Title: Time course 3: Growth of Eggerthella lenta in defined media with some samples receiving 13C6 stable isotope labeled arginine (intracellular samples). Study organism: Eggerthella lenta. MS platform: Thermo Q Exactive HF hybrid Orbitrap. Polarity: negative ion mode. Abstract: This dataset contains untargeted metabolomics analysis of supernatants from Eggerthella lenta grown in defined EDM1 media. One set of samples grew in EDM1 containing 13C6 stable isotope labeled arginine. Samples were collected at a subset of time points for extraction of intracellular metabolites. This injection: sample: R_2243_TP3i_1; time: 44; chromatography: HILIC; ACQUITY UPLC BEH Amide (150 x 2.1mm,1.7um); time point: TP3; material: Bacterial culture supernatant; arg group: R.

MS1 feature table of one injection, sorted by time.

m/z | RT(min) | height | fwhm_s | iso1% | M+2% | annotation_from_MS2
61.988 | 7.22 | 6.1e5 | 3 | - | - |
190.929 | 7.23 | 3.3e5 | 21 | - | - |
213.880 | 7.23 | 2.4e5 | 29 | - | - |
200.859 | 7.24 | 3.4e5 | 11 | - | - |
116.035 | 7.28 | 7.9e5 | 3 | - | - |
112.986 | 7.28 | 7.7e5 | 7 | - | - |
102.932 | 7.28 | 2.7e5 | 13 | - | - |
99.926 | 7.33 | 4.8e5 | 6 | - | - |
115.921 | 7.35 | 1.2e7 | 32 | - | - |
116.929 | 7.35 | 4.1e6 | 25 | - | - |
116.921 | 7.35 | 1.4e6 | 6 | - | - |
231.932 | 7.35 | 1.2e6 | 4 | - | - |
113.926 | 7.35 | 6.9e5 | 11 | - | - |
98.939 | 7.35 | 5.4e5 | 10 | - | - |
117.929 | 7.35 | 4.7e5 | 32 | 7 | - |
142.929 | 7.35 | 4.5e5 | 32 | - | - |
117.919 | 7.35 | 3.4e5 | 42 | - | - |
187.942 | 7.35 | 2.4e5 | 4 | - | - |
102.932 | 7.37 | 2.7e5 | 7 | - | - |
144.923 | 7.39 | 8.6e6 | 23 | 1 | 3 |
91.004 | 7.39 | 2.2e6 | 13 | - | - |
145.924 | 7.39 | 9.7e5 | 33 | 10 | - |
61.988 | 7.39 | 8.9e5 | 14 | - | - |
102.020 | 7.39 | 2.3e5 | 38 | - | - |
112.986 | 7.40 | 8.8e5 | 7 | - | - |
116.035 | 7.42 | 6.6e5 | 3 | - | - |
99.926 | 7.42 | 4.4e5 | 9 | - | - |
235.926 | 7.42 | 2.7e5 | 37 | - | - |
98.940 | 7.45 | 3.1e5 | 4 | - | - |
144.923 | 7.46 | 7.5e6 | 6 | - | - |
112.986 | 7.46 | 9.6e5 | 4 | - | - |
116.921 | 7.51 | 1.3e6 | 8 | - | - |
194.906 | 7.51 | 7.2e5 | 31 | - | - |
146.966 | 7.51 | 2.4e5 | 13 | - | - |
117.019 | 7.52 | 1.6e6 | 34 | - | - |
98.939 | 7.52 | 4.2e5 | 12 | - | - |
116.921 | 7.53 | 8.9e5 | 3 | - | - |
100.934 | 7.56 | 5.8e6 | 4 | - | - |
146.966 | 7.57 | 3.4e5 | 4 | - | - |
101.934 | 7.62 | 4.8e5 | 4 | - | - |
91.004 | 7.65 | 2.1e6 | 9 | - | - |
112.986 | 7.66 | 1.2e7 | 4 | 2 | 1 |
316.948 | 7.66 | 8.6e5 | 10 | - | - |
248.961 | 7.66 | 8.2e5 | 10 | 5 | 2 |
101.934 | 7.66 | 5.3e5 | 3 | - | - |
180.973 | 7.66 | 4.7e5 | 9 | 3 | - | C3HF3NaO4-
384.936 | 7.67 | 5.9e5 | 9 | 7 | - |
452.923 | 7.67 | 5.5e5 | 7 | 8 | - |
520.911 | 7.67 | 4.0e5 | 7 | 10 | 4 |
588.899 | 7.67 | 3.3e5 | 7 | 12 | 5 |
101.934 | 7.70 | 3.8e5 | 4 | - | - |
188.057 | 7.70 | 2.6e5 | 10 | 9 | - | N-acetyl-dl-glutamic acid, C7H11NO5 [M-H]-
128.035 | 7.72 | 1.2e6 | 46 | - | - | C5H6NO3-
116.035 | 7.72 | 8.0e5 | 8 | - | - |
116.072 | 7.72 | 7.7e5 | 8 | 6 | - |
144.067 | 7.72 | 2.3e5 | 41 | - | - |
173.926 | 7.75 | 1.1e6 | 35 | - | - |
99.926 | 7.75 | 3.4e5 | 9 | - | - |
101.934 | 7.77 | 2.5e5 | 4 | - | - |
129.976 | 7.78 | 3.3e5 | 18 | - | - |
61.988 | 7.80 | 6.4e5 | 3 | - | - |
99.926 | 7.80 | 2.5e5 | 4 | - | - |
91.004 | 7.85 | 2.8e6 | 13 | - | - |
61.988 | 7.85 | 8.9e5 | 5 | - | - |
113.926 | 7.85 | 2.6e5 | 13 | - | - |
116.929 | 7.86 | 2.0e6 | 39 | - | - |
116.035 | 7.86 | 6.5e5 | 9 | - | - |
194.906 | 7.86 | 3.8e5 | 25 | - | - |
101.934 | 7.87 | 3.0e5 | 5 | - | - |
112.986 | 7.88 | 1.4e6 | 8 | - | - |
61.988 | 7.93 | 8.7e5 | 3 | - | - |
101.934 | 7.93 | 2.6e5 | 5 | - | - |
91.004 | 7.95 | 2.7e6 | 6 | - | - |
99.926 | 7.95 | 2.9e5 | 5 | - | - |
117.929 | 7.96 | 2.3e5 | 26 | - | - |
134.895 | 7.99 | 3.8e5 | 18 | - | - |
100.934 | 8.00 | 2.4e6 | 5 | - | - |
146.966 | 8.00 | 1.3e6 | 25 | - | - |
61.988 | 8.00 | 9.9e5 | 3 | - | - |
116.035 | 8.00 | 5.5e5 | 2 | - | - |
190.929 | 8.00 | 4.2e5 | 27 | - | - |
113.926 | 8.00 | 2.3e5 | 6 | - | - |
116.035 | 8.04 | 5.4e5 | 4 | - | - |
112.986 | 8.05 | 1.1e6 | 4 | - | - |
146.939 | 8.11 | 2.4e5 | 27 | - | - |
112.986 | 8.12 | 1.1e6 | 4 | - | - |
61.988 | 8.12 | 1.0e6 | 7 | - | - |
116.035 | 8.12 | 6.2e5 | 5 | - | - |
200.974 | 8.19 | 5.1e5 | 7 | - | - |
74.025 | 8.19 | 4.2e5 | 2 | - | - |
175.073 | 8.19 | 2.3e5 | 6 | - | - |
118.051 | 8.20 | 3.5e7 | 4 | 5 | 1 | C4H8NO3-
258.979 | 8.20 | 1.5e6 | 6 | 11 | 3 |
259.091 | 8.20 | 1.4e6 | 6 | 10 | - |
186.039 | 8.20 | 9.6e5 | 8 | 5 | - |
290.021 | 8.20 | 5.8e5 | 4 | - | - |
302.021 | 8.20 | 3.8e5 | 4 | 16 | - |
337.034 | 8.20 | 3.5e5 | 6 | 12 | - |
105.019 | 8.20 | 3.0e5 | 6 | - | - | C3H5O4-
217.976 | 8.20 | 2.7e5 | 8 | 4 | - |
231.932 | 8.23 | 9.9e6 | 8 | - | - |
187.942 | 8.23 | 1.9e6 | 8 | - | - |
100.934 | 8.23 | 1.9e6 | 19 | - | - |
61.988 | 8.23 | 1.4e6 | 8 | - | - |
232.931 | 8.23 | 1.0e6 | 8 | 19 | 1 |
203.029 | 8.23 | 8.9e5 | 7 | 5 | - |
229.937 | 8.23 | 5.0e5 | 8 | 5 | 16 |
118.053 | 8.23 | 3.3e5 | 3 | - | - |
99.926 | 8.24 | 3.0e5 | 9 | - | - |
233.930 | 8.24 | 2.7e5 | 8 | 5 | - |
91.004 | 8.28 | 3.0e6 | 11 | - | - |
115.921 | 8.28 | 2.7e6 | 11 | - | - |
116.035 | 8.28 | 6.5e5 | 12 | - | - |
61.988 | 8.34 | 1.3e6 | 4 | - | - |
173.093 | 8.34 | 3.0e5 | 3 | - | - |
194.906 | 8.34 | 3.0e5 | 18 | - | - |
134.895 | 8.34 | 2.4e5 | 20 | - | - |
146.966 | 8.36 | 1.7e6 | 18 | - | - |
112.986 | 8.39 | 1.0e6 | 16 | - | - |
91.004 | 8.41 | 2.4e6 | 4 | - | - |
115.921 | 8.42 | 1.9e6 | 3 | - | - |
317.099 | 8.42 | 5.0e5 | 3 | 12 | - | C12H17N2O8-
118.051 | 8.45 | 4.4e5 | 6 | - | - |
190.929 | 8.45 | 4.2e5 | 20 | - | - |
115.921 | 8.46 | 2.2e6 | 10 | - | - |
112.986 | 8.46 | 1.1e6 | 6 | - | - |
116.035 | 8.46 | 5.8e5 | 7 | - | - |
61.988 | 8.49 | 1.3e6 | 7 | - | - |
61.988 | 8.51 | 1.2e6 | 4 | - | - |
117.019 | 8.51 | 8.5e5 | 4 | - | - |
118.051 | 8.52 | 3.9e5 | 7 | - | - |
99.926 | 8.52 | 2.3e5 | 15 | - | - |
145.062 | 8.54 | 7.6e6 | 4 | 5 | 1 |
213.049 | 8.54 | 4.8e5 | 4 | 7 | - |
313.113 | 8.54 | 4.2e5 | 3 | 10 | - |
230.040 | 8.54 | 3.2e5 | 4 | 7 | - |
331.996 | 8.54 | 2.7e5 | 3 | 12 | - |
232.931 | 8.57 | 6.7e5 | 16 | - | - |
272.087 | 8.57 | 2.3e5 | 4 | 10 | - |
231.932 | 8.58 | 6.8e6 | 16 | - | - |
187.942 | 8.58 | 1.3e6 | 16 | - | - |
229.937 | 8.58 | 3.7e5 | 16 | 6 | 13 |
96.970 | 8.58 | 3.3e5 | 3 | - | - |
104.035 | 8.59 | 2.6e7 | 4 | 3 | 1 | C3H7NO3 [M-H]-
91.004 | 8.59 | 3.1e6 | 12 | - | - |
61.988 | 8.59 | 2.2e6 | 4 | - | - |
116.929 | 8.59 | 2.0e6 | 21 | - | - |
231.060 | 8.59 | 1.5e6 | 5 | 6 | 1 |
343.995 | 8.59 | 1.2e6 | 4 | 11 | 2 |
117.019 | 8.59 | 9.0e5 | 13 | - | - |
112.986 | 8.59 | 8.4e5 | 16 | - | - |
74.025 | 8.59 | 6.1e5 | 4 | - | - |
172.023 | 8.59 | 6.1e5 | 7 | 6 | - |
175.018 | 8.59 | 4.9e5 | 4 | 5 | - |
261.990 | 8.59 | 3.8e5 | 5 | - | - |
309.003 | 8.59 | 3.6e5 | 5 | 10 | 22 |
273.990 | 8.59 | 3.0e5 | 4 | 10 | - |
217.064 | 8.59 | 2.2e5 | 4 | - | - |
117.929 | 8.59 | 2.2e5 | 13 | - | - |
244.963 | 8.61 | 1.2e6 | 5 | - | - |
96.970 | 8.61 | 3.3e5 | 3 | - | - |
116.035 | 8.62 | 6.7e5 | 13 | - | - |
186.958 | 8.62 | 3.6e5 | 6 | - | - |
118.051 | 8.62 | 3.3e5 | 15 | - | - |
99.926 | 8.62 | 2.6e5 | 6 | - | - |
189.013 | 8.63 | 8.5e5 | 6 | 4 | - |
146.966 | 8.66 | 1.4e6 | 5 | - | - |
61.988 | 8.68 | 1.6e6 | 14 | - | - |
248.922 | 8.69 | 2.4e5 | 7 | - | - |
315.081 | 8.70 | 7.5e5 | 3 | - | - |
245.971 | 8.70 | 5.7e5 | 4 | - | - |
286.974 | 8.70 | 4.0e5 | 4 | - | - |
231.024 | 8.70 | 2.9e5 | 4 | - | - |
183.971 | 8.70 | 2.9e5 | 4 | - | - |
337.063 | 8.70 | 2.4e5 | 3 | - | - |
146.046 | 8.71 | 1.4e7 | 4 | 5 | 1 | C5H9NO4 [M-H]-
128.035 | 8.71 | 1.2e6 | 4 | - | - |
102.056 | 8.71 | 5.2e5 | 3 | - | - |
321.142 | 8.74 | 3.2e5 | 3 | - | - |
128.035 | 8.75 | 8.9e5 | 3 | - | - |
104.035 | 8.75 | 3.2e5 | 10 | - | - | C3H7NO3 [M-H]-
130.087 | 8.76 | 2.8e5 | 91 | - | - | C6H12NO2-
212.014 | 8.76 | 2.8e5 | 8 | - | - |
174.088 | 8.76 | 8.0e7 | 4 | 7 | 1 |
131.083 | 8.76 | 3.5e7 | 4 | 5 | - | C5H11N2O2-
175.086 | 8.76 | 7.6e5 | 4 | 10 | - |
157.062 | 8.76 | 5.1e5 | 4 | 5 | - |
274.014 | 8.76 | 3.9e5 | 9 | 12 | - |
349.185 | 8.77 | 1.4e7 | 5 | 13 | 2 | C12H25N6O6-
100.934 | 8.77 | 1.2e6 | 23 | - | - |
132.080 | 8.77 | 2.6e5 | 4 | - | - |
117.019 | 8.81 | 9.6e5 | 10 | - | - |
371.166 | 8.81 | 8.2e5 | 8 | 12 | 3 | C12H24N6NaO6-
116.035 | 8.81 | 6.5e5 | 8 | - | - |
91.004 | 8.82 | 3.2e6 | 23 | - | - |
237.084 | 8.82 | 9.5e5 | 9 | 7 | - |
361.022 | 8.83 | 3.4e5 | 9 | 22 | - |
112.986 | 8.85 | 8.5e5 | 2 | - | - |
242.076 | 8.85 | 3.2e5 | 12 | 10 | - |
115.921 | 8.89 | 1.7e6 | 8 | - | - |
